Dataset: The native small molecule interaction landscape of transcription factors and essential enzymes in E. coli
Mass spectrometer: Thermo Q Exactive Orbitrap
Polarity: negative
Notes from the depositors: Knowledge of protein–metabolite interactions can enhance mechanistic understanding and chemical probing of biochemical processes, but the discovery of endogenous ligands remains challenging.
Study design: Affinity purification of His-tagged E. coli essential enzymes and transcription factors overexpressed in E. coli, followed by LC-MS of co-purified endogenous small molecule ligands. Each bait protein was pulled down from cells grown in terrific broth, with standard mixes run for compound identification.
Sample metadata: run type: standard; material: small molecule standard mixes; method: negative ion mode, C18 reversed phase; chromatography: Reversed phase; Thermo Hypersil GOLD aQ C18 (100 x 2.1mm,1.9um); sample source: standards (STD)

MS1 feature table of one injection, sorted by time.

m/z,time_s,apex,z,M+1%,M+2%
439.137,394,6.2e4,-,-,-
519.149,394,6.1e4,-,-,-
173.044,394,4.3e4,-,-,-
377.158,394,4.1e4,-,-,-
343.248,394,3.9e4,-,-,-
287.150,394,3.7e4,-,-,-
441.134,394,3.6e4,-,-,-
387.217,395,7.6e4,-,-,-
499.285,395,7.6e4,-,-,-
511.136,395,7.6e4,-,-,-
499.186,395,6.9e4,-,-,-
371.149,395,5.7e4,-,-,-
439.342,395,5.4e4,-,-,-
471.240,395,5.4e4,-,-,-
450.302,395,5.2e4,-,-,-
522.167,395,4.7e4,-,-,-
315.253,395,4.4e4,-,-,-
443.242,395,4.1e4,-,-,-
273.097,395,4.1e4,-,-,-
482.429,395,4.1e4,-,-,-
179.034,395,4.0e4,-,-,-
491.371,396,5.8e4,-,-,-
493.388,396,5.1e4,-,-,-
408.294,396,4.0e4,-,-,-
408.196,396,3.7e4,-,-,-
426.402,396,3.6e4,-,-,-
509.384,396,3.4e4,-,-,-
523.435,397,7.9e4,-,-,-
386.316,397,4.8e4,-,-,-
525.415,397,4.8e4,-,-,-
213.076,397,4.3e4,-,-,-
483.405,397,3.9e4,-,-,-
395.228,397,3.8e4,-,-,-
303.144,397,3.8e4,-,-,-
243.087,397,3.5e4,-,-,-
441.321,397,3.3e4,-,-,-
383.243,397,3.2e4,-,-,-
341.204,398,4.8e4,-,-,-
205.598,398,3.8e4,-,-,-
565.321,398,3.4e4,-,-,-
195.102,398,3.3e4,-,-,-
485.211,399,7.5e4,-,-,-
365.265,399,6.3e4,-,-,-
441.189,399,4.9e4,-,-,-
393.277,399,4.6e4,-,-,-
279.163,399,4.5e4,-,-,-
529.265,399,4.4e4,-,-,-
551.431,399,4.2e4,-,-,-
497.457,399,3.8e4,-,-,-
429.339,399,3.6e4,-,-,-
199.006,399,2.7e4,-,-,-
446.905,400,6.3e4,-,-,-
455.204,400,5.9e4,-,-,-
373.294,400,5.0e4,-,-,-
411.204,400,4.9e4,-,-,-
491.409,400,4.3e4,-,-,-
253.180,400,3.9e4,-,-,-
459.222,401,4.7e4,-,-,-
232.914,401,4.5e4,-,-,-
339.181,401,3.9e4,-,-,-
473.237,401,3.8e4,-,-,-
411.311,401,3.6e4,-,-,-
469.389,402,5.8e4,-,-,-
290.964,402,4.9e4,-,-,-
511.399,402,4.8e4,-,-,-
369.337,404,5.1e4,-,-,-
539.269,405,3.1e4,-,-,-
451.255,405,3.0e4,-,-,-
503.285,407,3.8e4,-,-,-
511.436,408,6.6e4,-,-,-
433.331,408,4.4e4,-,-,-
358.951,408,4.3e4,-,-,-
282.935,408,4.2e4,-,-,-
350.923,408,4.1e4,-,-,-
309.174,408,3.5e4,-,-,-
373.150,408,3.0e4,-,-,-
567.462,409,7.8e4,-,-,-
226.965,409,7.8e4,-,-,-
327.207,409,4.2e4,-,-,-
243.196,409,3.9e4,-,-,-
297.170,409,3.9e4,-,-,-
312.298,409,3.8e4,-,-,-
464.897,409,3.7e4,-,-,-
287.150,409,3.5e4,-,-,-
353.198,409,3.4e4,-,-,-
327.190,409,3.4e4,-,-,-
577.483,409,3.2e4,-,-,-
174.950,409,2.9e4,-,-,-
387.310,410,4.4e4,-,-,-
475.290,410,3.8e4,-,-,-
419.240,410,3.1e4,-,-,-
228.902,411,3.9e4,-,-,-
487.290,411,3.9e4,-,-,-
435.260,411,3.8e4,-,-,-
368.889,411,3.7e4,-,-,-
371.280,411,3.6e4,-,-,-
345.191,411,3.3e4,-,-,-
524.475,413,3.3e4,-,-,-
463.308,414,6.1e4,-,-,-
298.886,414,3.9e4,-,-,-
